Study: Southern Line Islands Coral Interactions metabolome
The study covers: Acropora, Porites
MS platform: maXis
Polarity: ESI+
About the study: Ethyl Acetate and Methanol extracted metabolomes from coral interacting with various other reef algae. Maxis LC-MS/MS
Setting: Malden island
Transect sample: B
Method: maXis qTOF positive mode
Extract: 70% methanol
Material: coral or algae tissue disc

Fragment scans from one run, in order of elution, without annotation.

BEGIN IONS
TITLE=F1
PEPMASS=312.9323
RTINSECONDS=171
161.0580 64
193.9872 46
201.1034 43
223.8967 52
239.0533 42
248.9077 52
252.9337 45
273.8972 46
277.8807 54
277.9205 65
278.9002 59
294.9155 83
295.9257 100
297.9171 48
END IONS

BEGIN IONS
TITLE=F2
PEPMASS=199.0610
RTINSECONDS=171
116.9317 24
116.9820 40
120.9567 29
122.9038 36
128.9289 48
138.9524 31
140.9562 53
141.9732 35
155.0828 41
156.9632 100
157.9662 36
168.9523 30
174.9728 74
176.9798 28
END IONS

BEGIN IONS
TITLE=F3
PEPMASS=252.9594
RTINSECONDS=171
93.0672 39
150.9695 41
154.1251 41
158.9257 36
164.9719 39
167.9239 34
184.9661 36
198.9261 45
200.9213 48
200.9449 40
216.9383 52
234.9490 100
235.9471 34
236.9393 34
END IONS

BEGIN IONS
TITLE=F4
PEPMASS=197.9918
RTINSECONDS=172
100.9558 23
116.9357 36
122.9524 45
123.0451 34
126.9569 25
138.9520 100
140.9529 28
150.9688 25
156.9635 95
158.9533 25
167.1076 29
174.9729 64
175.9750 53
180.0004 29
END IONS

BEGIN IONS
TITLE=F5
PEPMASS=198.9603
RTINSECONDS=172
107.9439 48
113.9813 45
134.9398 36
135.9370 44
138.9530 74
141.9447 37
156.1205 37
156.9592 100
157.9612 36
159.0376 40
168.9471 39
173.9716 42
174.9745 72
176.9819 62
END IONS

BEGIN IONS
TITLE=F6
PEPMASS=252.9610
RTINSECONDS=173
132.9049 35
138.9608 41
158.9257 40
175.0127 36
176.9824 36
192.8744 34
198.9274 100
200.9338 36
208.9240 67
216.9322 35
217.9360 45
218.9406 36
234.9508 66
236.9561 34
END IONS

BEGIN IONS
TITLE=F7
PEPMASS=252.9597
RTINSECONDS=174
136.0251 36
145.9299 39
149.0649 35
162.9351 34
164.9176 36
180.9201 32
191.9440 48
198.9277 35
199.9281 33
200.9369 33
203.0811 35
206.9281 34
221.9384 42
234.9502 100
END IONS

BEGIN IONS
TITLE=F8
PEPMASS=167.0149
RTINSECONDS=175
90.9576 31
110.0612 36
116.9303 29
128.0197 38
133.9779 100
134.0592 39
END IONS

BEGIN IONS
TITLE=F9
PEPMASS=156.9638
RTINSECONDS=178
88.9529 28
97.9559 53
106.9629 45
115.9704 100
116.9765 48
117.0723 25
124.9724 51
128.0605 23
133.9780 79
136.9527 23
139.9620 26
142.9874 26
152.9485 28
156.9598 23
END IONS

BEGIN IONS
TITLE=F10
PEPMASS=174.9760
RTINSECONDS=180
73.8978 23
106.9660 22
107.0051 34
115.9639 26
118.9296 27
121.9431 24
124.9777 23
133.9763 22
136.9413 22
138.9514 100
154.9876 28
156.9611 76
157.9632 43
158.9759 27
END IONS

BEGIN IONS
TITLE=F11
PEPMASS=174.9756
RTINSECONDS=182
106.9638 55
118.9295 26
118.9599 25
120.9500 59
122.9489 30
124.9643 29
133.9785 28
138.9304 25
138.9533 61
139.9531 38
140.9570 35
141.0663 27
156.9614 100
166.9609 27
END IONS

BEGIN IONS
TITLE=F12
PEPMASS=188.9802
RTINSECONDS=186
98.9738 45
102.9008 26
115.9595 32
116.9348 54
118.9642 41
121.0288 15
121.9678 100
128.9605 43
129.0668 52
129.8979 60
130.9662 47
135.9462 47
144.9769 35
183.9875 49
END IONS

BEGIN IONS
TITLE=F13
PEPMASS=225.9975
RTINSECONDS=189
104.9592 56
113.9644 37
116.9713 73
120.9523 81
125.9364 40
134.9433 36
138.9639 100
139.9646 64
156.9373 36
156.9759 77
172.9467 50
174.9885 83
180.9550 51
183.9498 43
END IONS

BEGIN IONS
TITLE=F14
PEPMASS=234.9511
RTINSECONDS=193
83.0532 34
98.9759 43
122.9899 65
140.9813 46
146.9343 34
156.9782 53
168.9704 32
180.9229 40
194.9781 57
196.9619 56
198.9360 83
200.9285 100
221.1741 42
222.9359 48
END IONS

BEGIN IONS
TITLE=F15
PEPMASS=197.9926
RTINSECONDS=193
88.9869 25
113.9452 31
116.9304 24
120.9567 35
122.9480 29
128.0176 28
138.9519 35
156.9724 100
156.9951 23
162.9326 24
174.9694 61
176.9825 26
177.0381 26
192.9765 29
END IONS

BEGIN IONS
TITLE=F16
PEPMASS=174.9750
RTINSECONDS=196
97.9745 33
116.0924 15
116.9324 34
120.9451 35
132.0527 38
138.9493 86
139.9645 36
140.9493 41
142.9971 40
148.9483 38
153.0471 38
156.9604 100
157.9586 45
158.9608 39
END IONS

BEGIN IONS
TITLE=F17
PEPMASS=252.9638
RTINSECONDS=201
107.0854 48
121.0312 49
136.0717 36
150.9716 37
156.9748 44
162.9454 36
167.9165 46
194.9142 35
198.9287 100
200.9203 46
210.9270 41
216.9198 48
218.9267 43
234.9482 38
END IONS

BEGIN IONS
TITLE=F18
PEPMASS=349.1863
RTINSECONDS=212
103.0120 19
107.0876 15
110.0676 14
152.9538 19
158.0639 13
162.9429 13
170.1446 18
276.8766 17
281.1453 19
288.9138 13
297.0935 16
299.1210 17
330.3894 14
349.1819 100
END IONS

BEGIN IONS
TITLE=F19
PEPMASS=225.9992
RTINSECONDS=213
104.9546 32
118.9652 40
120.9572 40
122.9701 31
123.0827 33
135.9579 30
138.9664 40
148.9508 28
156.9742 100
176.0227 27
177.9158 30
182.9578 37
184.9706 40
191.9414 30
END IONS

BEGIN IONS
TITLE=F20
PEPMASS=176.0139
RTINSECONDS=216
116.9369 42
116.9777 45
122.9502 42
126.1017 29
130.0864 45
133.9326 67
138.9524 84
140.9506 30
143.9914 39
152.9551 87
156.9618 46
157.0745 17
157.9663 37
158.9666 100
END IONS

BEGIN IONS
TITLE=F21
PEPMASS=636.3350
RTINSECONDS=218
129.1032 23
319.0389 19
400.1886 21
446.2720 19
468.2268 18
484.3542 28
504.5743 20
504.7665 21
526.2392 22
553.7606 18
558.1578 24
578.7708 18
629.9437 18
636.3286 100
END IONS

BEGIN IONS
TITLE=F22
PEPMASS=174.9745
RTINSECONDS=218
92.9081 29
94.9023 29
95.9600 5
116.9284 28
116.9757 36
120.9531 100
122.9438 25
125.9946 7
135.9372 30
138.9539 30
144.9533 47
156.9629 63
158.9661 36
172.9941 25
END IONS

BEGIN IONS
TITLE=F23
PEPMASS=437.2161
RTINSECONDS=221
102.0527 86
185.1315 85
214.0547 83
307.3452 73
323.2975 92
327.3576 81
342.8962 100
359.2363 85
378.8877 75
385.9323 86
388.1916 81
389.3571 83
411.8382 83
431.4952 97
END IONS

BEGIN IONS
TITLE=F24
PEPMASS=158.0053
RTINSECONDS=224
88.9494 38
97.9569 45
99.9506 54
106.9681 45
106.9920 43
112.1066 41
113.9644 39
115.9646 61
116.9744 40
133.9787 100
134.9388 38
142.9873 92
143.0711 46
151.0007 49
END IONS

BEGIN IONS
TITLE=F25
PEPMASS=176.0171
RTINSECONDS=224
100.9539 28
117.9290 32
120.9508 32
126.9548 39
136.9787 35
138.9523 100
138.9799 37
141.0736 28
154.9863 34
156.9613 67
157.9589 34
158.1941 21
158.9711 36
END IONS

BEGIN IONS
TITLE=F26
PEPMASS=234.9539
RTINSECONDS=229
80.9411 30
111.9823 27
122.0647 42
124.9601 37
142.9473 36
151.9070 41
174.9786 75
175.9884 32
180.9199 35
184.9690 40
198.9280 100
208.9316 41
216.9413 32
217.9333 40
END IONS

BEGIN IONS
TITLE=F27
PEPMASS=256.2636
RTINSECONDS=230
97.9883 48
114.9630 59
124.0073 48
139.0760 49
142.9353 49
192.9574 51
198.9248 44
200.9482 59
207.9401 46
212.9174 100
230.9185 44
234.9472 78
236.8980 48
236.9409 58
END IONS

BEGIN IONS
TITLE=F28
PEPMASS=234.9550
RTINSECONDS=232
47.0148 76
120.9536 80
128.9426 69
137.0928 61
158.9259 83
165.9059 83
170.9607 76
175.9356 80
178.9287 75
180.9257 85
203.0303 73
212.9467 100
228.8558 63
232.9599 71
END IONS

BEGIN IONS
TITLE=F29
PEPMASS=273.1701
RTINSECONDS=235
98.9760 26
150.0923 32
160.1048 31
175.0208 30
175.9172 26
177.0170 26
178.9474 33
183.1707 26
184.1183 31
185.1173 100
198.1390 30
200.1047 33
229.9139 26
252.9593 31
END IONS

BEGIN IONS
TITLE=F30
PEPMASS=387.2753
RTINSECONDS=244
149.0245 23
178.1195 22
192.0792 25
195.9214 22
196.1471 20
205.1304 100
220.9137 21
221.0173 21
253.0129 22
268.9428 22
301.9086 20
333.8604 21
344.2018 21
345.2180 23
END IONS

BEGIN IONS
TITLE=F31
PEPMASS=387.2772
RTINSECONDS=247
149.0278 14
178.1230 22
205.1304 100
206.1321 20
207.1420 11
211.1871 9
224.9014 11
251.9123 10
270.8163 8
286.9312 8
329.9009 8
341.2157 10
346.9100 9
366.0582 8
END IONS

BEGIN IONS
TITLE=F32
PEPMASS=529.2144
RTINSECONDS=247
136.0758 13
275.1239 7
277.1382 14
292.1495 12
321.1226 100
322.1266 20
338.1510 21
339.1520 14
383.1764 8
411.1837 8
466.1716 9
484.1842 25
485.1902 12
486.1895 10
END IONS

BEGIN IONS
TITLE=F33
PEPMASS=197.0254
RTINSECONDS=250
102.9614 48
116.9745 32
120.9522 35
122.9501 30
132.9645 44
135.9253 30
136.8830 32
138.9491 100
139.9481 37
140.9670 30
156.9584 78
174.9730 56
175.0047 31
175.9718 36
END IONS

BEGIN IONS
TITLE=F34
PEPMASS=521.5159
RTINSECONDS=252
299.0623 69
368.8740 100
392.9153 100
395.0763 75
424.4581 84
436.2043 85
436.8448 73
441.3197 71
442.4624 76
465.1734 80
480.4760 75
498.4872 85
500.9543 78
509.5124 69
END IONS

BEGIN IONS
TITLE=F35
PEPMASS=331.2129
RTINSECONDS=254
117.1436 18
139.0524 16
180.9550 15
223.9862 15
233.8994 16
234.1034 16
238.2325 17
248.1799 16
261.9164 16
288.0146 15
317.1855 16
323.1685 17
329.1910 20
331.2089 100
END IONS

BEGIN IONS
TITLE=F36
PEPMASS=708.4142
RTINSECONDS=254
191.0628 40
202.1209 47
284.1969 38
320.1130 46
326.1486 63
425.2009 44
553.8301 47
555.8038 41
571.1105 43
609.3463 100
610.3606 44
655.3558 48
680.4161 54
690.3904 44
END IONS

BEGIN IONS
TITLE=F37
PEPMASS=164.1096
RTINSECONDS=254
106.0663 35
107.0257 29
107.0772 100
116.9734 30
122.9414 38
124.0761 48
134.0294 54
135.0844 33
146.9970 36
END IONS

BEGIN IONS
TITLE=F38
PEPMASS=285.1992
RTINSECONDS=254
185.1178 23
197.0513 17
202.0190 18
212.1457 22
214.9991 17
215.0370 16
225.0747 14
240.1741 24
241.1845 16
244.9359 16
247.9041 18
251.9030 20
268.1677 14
285.1953 100
END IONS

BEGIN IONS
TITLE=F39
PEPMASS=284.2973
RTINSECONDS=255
103.0544 34
170.0978 53
178.0193 56
179.1151 41
183.9013 49
184.1138 100
185.1152 85
186.0968 40
186.9639 39
186.9911 34
212.1408 85
217.1025 37
235.9310 52
252.9276 48
END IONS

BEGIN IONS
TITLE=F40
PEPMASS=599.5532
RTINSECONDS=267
140.1420 20
156.9451 22
207.0972 25
222.1164 34
370.8300 20
456.2876 22
460.4300 31
481.0739 26
487.4242 31
510.7801 20
510.8296 24
538.8091 26
561.7741 24
599.5495 100
END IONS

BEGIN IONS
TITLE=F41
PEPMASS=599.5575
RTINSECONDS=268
136.0623 78
139.0056 68
251.1611 91
278.1529 100
348.2867 81
422.7827 68
460.9802 80
469.4067 68
488.4223 74
514.2177 80
533.9182 72
549.4077 94
589.1004 85
594.9067 72
END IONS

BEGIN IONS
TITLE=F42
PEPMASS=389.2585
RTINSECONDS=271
149.0291 95
199.0227 60
213.1175 100
231.0918 73
234.9075 61
239.0806 53
277.9998 58
284.8477 52
305.2336 65
321.1851 66
321.3849 82
331.2140 77
343.2677 71
374.0403 56
END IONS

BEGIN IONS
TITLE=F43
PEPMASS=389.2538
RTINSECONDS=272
149.0259 10
193.0068 11
207.0310 9
236.9252 11
249.1115 9
293.9758 10
307.8786 11
329.8932 13
336.8449 10
349.8629 13
351.3760 10
365.8750 9
387.2365 15
389.2514 100
END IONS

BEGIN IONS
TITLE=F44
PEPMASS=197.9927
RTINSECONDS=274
100.9638 27
115.9852 29
118.9187 27
120.9529 32
138.9640 47
140.9582 59
148.9458 29
156.9629 100
157.9536 43
158.9658 53
159.0386 27
171.1062 28
174.9744 79
176.9850 47
END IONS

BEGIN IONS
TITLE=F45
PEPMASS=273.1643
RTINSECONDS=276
140.1154 42
164.9868 41
176.1439 100
178.9393 46
208.9632 40
214.8911 54
226.1181 53
234.9531 52
235.0942 42
244.9391 46
252.9561 46
253.1492 54
260.9478 44
261.9325 45
END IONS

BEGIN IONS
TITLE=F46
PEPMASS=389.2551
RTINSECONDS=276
134.9457 55
149.0218 71
179.0166 52
190.1203 55
219.9092 53
273.9073 55
274.1017 52
279.1232 49
318.7578 55
318.8857 56
320.8970 52
332.3930 52
387.2325 98
389.2522 100
END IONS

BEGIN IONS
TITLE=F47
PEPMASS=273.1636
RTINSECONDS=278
105.0744 35
123.0804 67
138.8554 44
140.0399 36
148.0315 35
171.1124 32
176.1429 100
182.9119 33
197.9630 39
198.9283 53
200.9171 39
204.1742 36
210.1211 38
228.9428 35
END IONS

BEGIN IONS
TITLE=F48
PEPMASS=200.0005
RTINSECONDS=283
73.9577 39
98.9640 47
106.9897 53
111.9464 37
116.9768 67
138.9503 39
138.9657 55
140.9606 39
155.9775 37
156.9677 37
157.9664 46
160.9620 40
174.9838 100
176.9850 65
END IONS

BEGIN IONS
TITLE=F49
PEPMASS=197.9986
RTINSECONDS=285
120.9501 100
121.9283 36
124.0029 39
135.0081 40
135.9370 38
138.9518 94
140.9555 41
145.9323 41
152.0492 40
156.9618 78
158.9600 40
173.9165 36
174.9686 85
194.9975 38
END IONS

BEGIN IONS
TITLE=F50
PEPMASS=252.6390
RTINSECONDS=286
95.0475 34
98.9857 33
119.9278 54
140.0021 34
146.9317 35
166.9094 33
169.1125 42
173.1350 37
198.9338 42
201.9734 45
203.9327 42
216.9368 41
234.9417 100
236.9429 68
END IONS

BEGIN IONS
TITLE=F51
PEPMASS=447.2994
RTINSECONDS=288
189.1629 71
208.8074 76
210.1238 69
279.9479 71
289.9290 73
313.0055 100
335.1813 87
337.2652 71
341.3787 75
341.8900 85
366.8807 75
377.8416 69
410.0459 85
445.2832 69
END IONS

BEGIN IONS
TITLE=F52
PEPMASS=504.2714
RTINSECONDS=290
237.0849 46
251.1233 41
254.1444 46
290.9063 44
337.3058 53
361.1966 50
372.1380 51
383.4532 40
394.1036 45
426.0713 49
427.9138 40
428.8481 43
443.2702 44
504.2723 100
END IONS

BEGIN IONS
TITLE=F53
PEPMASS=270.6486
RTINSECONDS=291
111.1204 76
113.9878 78
135.0059 81
175.9489 76
182.9176 78
184.9041 97
189.0270 97
192.9105 76
196.0135 76
204.1179 86
209.0323 100
215.1247 93
226.1151 90
238.1159 91
END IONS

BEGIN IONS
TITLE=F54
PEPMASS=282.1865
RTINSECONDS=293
121.0968 18
124.9689 23
125.0379 22
140.9837 21
152.9586 22
155.9217 24
184.1128 100
205.8902 25
210.1357 21
215.8842 19
224.1470 19
234.9018 23
242.9030 19
251.9124 24
END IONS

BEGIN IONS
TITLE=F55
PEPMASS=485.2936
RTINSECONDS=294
122.9215 29
355.1848 25
382.8532 27
401.9737 30
412.2870 100
413.2825 31
427.8315 27
430.2974 47
431.2965 27
442.3279 25
446.8560 26
448.3032 27
460.1517 28
467.3394 29
END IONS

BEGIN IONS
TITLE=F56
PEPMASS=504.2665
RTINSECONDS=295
133.0752 33
178.1177 35
225.0600 30
249.0965 40
320.9293 33
337.9352 34
342.1449 42
343.0363 39
362.9883 47
386.7774 35
393.2313 33
397.9698 36
486.2481 34
504.2611 100
END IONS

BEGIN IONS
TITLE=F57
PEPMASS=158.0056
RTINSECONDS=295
103.0545 33
106.9641 54
111.0093 33
112.9892 28
115.9662 47
116.9295 100
123.0784 43
124.9779 39
124.9979 46
125.0580 50
128.0020 33
135.0591 19
END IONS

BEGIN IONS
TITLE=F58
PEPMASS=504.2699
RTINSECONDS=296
134.1170 79
149.0165 92
207.0372 90
236.1544 77
261.0411 77
273.1207 75
279.1133 79
302.9437 92
348.7887 100
360.3425 89
400.9890 87
423.9093 85
429.9174 94
437.1155 85
END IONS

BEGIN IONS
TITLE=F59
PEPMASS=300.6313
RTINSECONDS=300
45.9780 74
136.0485 66
173.1301 68
183.1087 81
200.0550 68
212.9234 69
213.1238 61
220.8784 65
222.0928 73
222.1356 94
244.1319 95
250.2726 66
269.9296 100
293.0763 61
END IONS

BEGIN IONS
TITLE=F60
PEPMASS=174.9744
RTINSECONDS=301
90.9027 62
110.0217 24
116.9331 42
129.0082 22
129.0624 30
134.9457 32
138.9499 100
141.0689 27
152.9513 24
155.0656 31
156.9627 59
157.9664 30
161.0834 26
174.9712 28
END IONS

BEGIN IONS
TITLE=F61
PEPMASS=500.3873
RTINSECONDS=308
143.0163 94
250.1844 81
253.1492 85
286.9580 100
337.8582 83
358.8365 81
374.8268 96
377.1540 79
410.8572 79
456.0412 94
463.4238 77
467.8302 77
472.8545 79
497.4637 85
END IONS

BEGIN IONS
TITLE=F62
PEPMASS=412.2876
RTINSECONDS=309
119.0881 100
133.0679 60
145.1016 76
215.1799 51
216.1474 52
225.0119 53
248.9988 51
283.0839 50
293.0385 54
301.1357 76
356.0779 71
368.8815 53
371.8769 52
394.1983 57
END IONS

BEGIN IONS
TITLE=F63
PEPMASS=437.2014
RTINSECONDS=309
113.0673 46
154.0806 100
203.9101 57
207.1544 41
224.9014 46
250.1559 43
255.1161 52
292.1023 42
294.0172 55
307.2716 49
345.7617 46
368.0945 48
377.2155 46
435.2378 54
END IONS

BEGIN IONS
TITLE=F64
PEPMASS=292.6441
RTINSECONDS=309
155.0605 45
189.0131 46
194.9558 49
206.1416 52
211.1062 54
224.1231 46
227.1370 48
244.1291 100
253.1366 92
257.8446 47
262.1417 46
266.1690 58
269.1125 46
291.1201 46
END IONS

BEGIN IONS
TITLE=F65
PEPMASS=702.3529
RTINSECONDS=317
109.0260 31
123.1224 27
173.0541 30
177.0620 30
215.9573 33
217.1582 28
262.2532 100
263.2530 34
280.2696 30
281.2753 27
370.1672 26
477.6662 32
478.3973 31
613.6843 33
END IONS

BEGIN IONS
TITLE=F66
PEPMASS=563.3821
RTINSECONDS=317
166.9174 74
231.0862 78
267.1279 71
287.0797 78
297.0831 68
337.1670 71
359.9268 78
369.0537 83
428.8036 83
445.8469 100
462.1734 75
502.1801 77
538.9200 74
542.8220 69
END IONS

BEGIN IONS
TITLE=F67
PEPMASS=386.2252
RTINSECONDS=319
124.1250 59
157.0123 49
183.0675 64
219.0912 100
220.0924 44
237.1068 82
240.0732 47
245.0763 45
249.8321 47
261.0861 47
269.1585 44
269.9297 48
270.9902 44
278.1300 55
END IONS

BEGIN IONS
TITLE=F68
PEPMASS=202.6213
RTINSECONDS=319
96.9941 57
97.0647 54
116.9520 78
134.9359 57
145.9926 55
150.9494 66
156.0909 69
156.9799 76
157.0397 61
166.9972 58
172.9783 58
183.0638 100
194.0733 54
201.0831 55
END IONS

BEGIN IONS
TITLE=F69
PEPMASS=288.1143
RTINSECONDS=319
110.9754 32
120.9751 35
128.9924 33
132.9097 32
145.1213 60
172.0894 30
181.0114 37
183.0721 100
183.1168 31
197.1241 28
201.0773 30
220.0953 34
237.0983 53
259.9297 36
END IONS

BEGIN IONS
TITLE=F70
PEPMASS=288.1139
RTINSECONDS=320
123.0409 50
137.0300 46
146.1298 50
149.1333 46
178.8916 45
183.0686 100
184.0743 52
201.0791 92
201.1065 50
202.0815 51
214.1597 54
237.1037 58
239.9408 45
268.7050 58
END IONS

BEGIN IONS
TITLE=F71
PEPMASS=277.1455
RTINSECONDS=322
110.1073 48
113.9644 59
137.0975 49
170.9607 48
194.9060 49
198.8941 58
198.9328 100
200.9258 61
213.9498 54
216.9398 54
221.1565 53
229.0847 54
234.9495 48
239.9344 49
END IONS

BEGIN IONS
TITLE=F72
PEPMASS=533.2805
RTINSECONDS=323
183.0976 80
189.1334 84
211.2043 78
231.1434 93
246.9833 85
249.9794 98
309.1582 82
371.2129 96
393.9333 80
414.9818 87
430.8483 82
474.8163 85
476.1010 100
503.2996 93
END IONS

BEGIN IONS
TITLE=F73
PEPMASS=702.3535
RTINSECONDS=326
180.0755 18
245.2277 34
262.2520 100
263.2390 17
263.2616 18
277.0525 25
280.2626 28
281.2724 18
417.3785 17
535.7834 19
570.7736 17
610.7895 20
669.7935 21
699.3560 23
END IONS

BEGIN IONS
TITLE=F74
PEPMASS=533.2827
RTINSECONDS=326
107.9689 79
129.0761 81
220.1132 87
251.1836 79
270.9380 75
299.0042 87
305.1686 81
311.1570 81
354.8666 79
380.9756 83
404.8726 89
434.9422 100
447.9850 75
454.9288 83
END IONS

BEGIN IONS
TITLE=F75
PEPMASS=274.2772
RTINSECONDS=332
85.0127 45
98.9760 73
102.0924 100
133.1117 42
134.0894 47
134.9416 38
141.9924 42
166.1522 47
199.0289 38
208.1212 48
213.1240 40
234.9442 38
243.9187 47
256.2574 38
END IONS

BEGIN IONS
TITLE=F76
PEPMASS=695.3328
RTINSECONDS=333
117.0682 68
223.1380 65
233.2241 62
259.2176 67
261.0441 68
288.9171 63
356.1494 95
388.9054 87
421.1842 65
435.2571 70
502.8627 63
521.3009 79
523.2659 81
586.9433 100
END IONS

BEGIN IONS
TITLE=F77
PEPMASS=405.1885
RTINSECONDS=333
59.0907 21
93.0769 21
183.0871 21
262.2527 31
263.2571 55
287.2550 25
294.1743 22
306.1389 23
323.8772 23
350.0394 100
368.0468 25
369.0613 28
385.2325 23
392.3828 21
END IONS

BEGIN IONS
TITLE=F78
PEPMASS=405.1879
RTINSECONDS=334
125.0267 22
245.0448 19
252.0671 22
262.2519 83
263.2631 33
275.1206 22
277.9637 25
285.8903 24
293.0623 21
301.0549 20
306.1405 21
350.0381 100
372.6986 21
403.2554 21
END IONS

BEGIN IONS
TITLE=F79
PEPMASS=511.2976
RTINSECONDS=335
109.1008 59
159.1114 51
161.1313 52
171.1219 56
258.1962 51
259.2174 58
262.2456 54
289.1571 57
320.2517 100
356.1342 62
381.4679 67
508.1697 51
509.2381 53
509.2920 49
END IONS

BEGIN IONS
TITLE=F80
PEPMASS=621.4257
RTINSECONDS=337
89.0659 6
131.0759 7
262.2553 5
321.0471 7
323.7491 7
342.2702 6
413.3141 5
438.2109 7
451.0866 5
507.4307 5
507.5248 5
539.4661 5
619.3912 5
621.4194 100
END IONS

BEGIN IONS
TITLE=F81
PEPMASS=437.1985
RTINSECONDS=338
147.0310 37
170.8698 34
193.0904 44
233.0269 37
246.9807 40
257.9889 33
263.9854 42
268.1050 37
286.2106 37
295.1142 34
303.1137 39
311.8876 39
373.1067 34
437.1959 100
END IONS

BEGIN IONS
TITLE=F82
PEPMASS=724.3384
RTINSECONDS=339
300.3203 35
311.9790 32
365.1036 33
365.8113 37
401.2722 44
427.0558 88
437.1906 35
445.0815 100
472.5607 46
533.2525 39
555.3212 37
603.1107 36
659.7055 32
693.9750 38
END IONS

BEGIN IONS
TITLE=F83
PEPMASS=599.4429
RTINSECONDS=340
97.1000 40
99.0870 47
104.1119 53
115.0764 54
117.0904 100
139.0786 53
163.1210 49
175.1357 51
301.2248 59
443.1663 55
459.5337 60
505.2587 46
533.2750 74
582.4052 65
END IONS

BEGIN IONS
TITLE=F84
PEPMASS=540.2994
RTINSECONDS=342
136.1111 18
181.0808 18
230.0857 21
262.2495 100
263.2559 26
269.1060 19
280.2650 21
282.3143 19
303.2310 19
306.8532 19
378.8497 19
409.8490 18
451.9909 25
487.8376 21
END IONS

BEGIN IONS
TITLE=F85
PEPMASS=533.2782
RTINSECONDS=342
134.9896 9
179.1709 8
221.0942 8
238.1095 8
287.2583 9
291.0251 8
293.1340 8
379.8138 10
415.2539 9
418.9529 8
429.1580 9
449.2784 9
473.2309 9
533.2717 100
END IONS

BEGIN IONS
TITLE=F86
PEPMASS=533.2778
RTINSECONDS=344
134.9942 6
177.0063 6
277.1267 7
295.1651 6
341.0153 6
348.3611 6
356.7958 7
356.9951 8
367.1292 6
373.2447 7
377.2969 8
480.8208 9
523.3707 7
533.2711 100
END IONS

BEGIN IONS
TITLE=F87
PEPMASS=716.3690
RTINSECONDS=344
107.0854 21
108.0825 20
109.1043 19
119.0885 17
133.1035 16
259.2399 40
261.0384 24
276.2690 100
294.2781 94
494.9320 17
554.3361 16
589.4872 15
648.6981 16
716.3724 16
END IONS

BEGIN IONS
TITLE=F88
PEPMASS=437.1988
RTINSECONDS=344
136.1134 70
161.1339 68
227.1877 89
237.1125 81
261.8648 100
294.1743 71
299.6822 75
302.7634 71
302.9990 79
342.8702 84
356.1533 70
371.9308 75
384.8771 83
398.8474 71
END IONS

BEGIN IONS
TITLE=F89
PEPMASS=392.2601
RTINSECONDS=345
118.9209 41
119.0848 42
124.9912 44
138.0686 37
148.0898 46
149.0230 100
152.1057 39
159.9789 43
203.0812 39
214.9699 50
262.1837 39
263.2935 38
269.1844 48
281.8865 37
END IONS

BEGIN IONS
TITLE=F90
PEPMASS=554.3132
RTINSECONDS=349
94.0676 56
172.0526 46
203.9698 51
210.0116 47
261.0311 53
265.0272 48
276.2696 100
277.1888 53
293.1748 46
297.0417 64
365.1943 47
430.4618 49
455.1274 54
474.5565 49
END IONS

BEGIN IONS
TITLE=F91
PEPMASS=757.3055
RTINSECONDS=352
293.0613 20
294.0517 19
321.0468 71
322.0481 18
438.1121 18
455.1071 100
456.1142 48
457.1089 31
457.1813 19
458.1904 18
473.0868 20
551.0005 20
584.7136 20
711.2941 19
END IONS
